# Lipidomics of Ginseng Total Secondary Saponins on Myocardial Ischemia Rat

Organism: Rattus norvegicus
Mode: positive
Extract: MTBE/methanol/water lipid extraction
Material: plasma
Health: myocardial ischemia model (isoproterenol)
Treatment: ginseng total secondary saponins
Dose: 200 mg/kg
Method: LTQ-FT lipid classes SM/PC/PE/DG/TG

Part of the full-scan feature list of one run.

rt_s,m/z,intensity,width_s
557,550.387,1.6e5,4
558,566.314,5.3e4,4
558,566.478,4.6e4,5
558,566.490,3.7e4,6
558,566.230,2.5e4,8
559,588.363,2.1e5,17
559,566.500,3.1e4,7
560,568.372,2.7e4,8
564,589.367,6.7e4,14
566,510.392,9.1e4,6
566,539.390,6.4e4,14
568,508.376,3.1e4,5
571,496.340,1.9e4,7
572,466.329,1.9e4,6
573,916.603,2.3e4,6
574,538.387,1.8e5,15
576,935.534,2.4e4,4
577,930.578,6.6e4,6
580,580.397,4.1e5,6
581,602.379,7.8e4,7
582,906.619,2.4e4,5
583,892.604,4.4e4,7
586,588.363,2.9e5,7
586,701.493,1.2e5,9
586,814.577,9.6e4,8
586,546.353,3.1e4,5
586,868.604,2.7e4,6
587,604.337,1.8e4,7
590,420.259,3.5e4,29
593,425.215,2.2e4,4
597,448.291,1.9e4,17
598,425.215,2.5e4,7
598,507.171,1.9e4,8
599,705.342,3.5e4,7
600,654.331,1.2e5,6
600,815.337,2.6e4,5
600,439.133,2.6e4,8
602,552.402,1.2e5,7
604,594.413,1.1e5,7
607,680.514,1.9e4,8
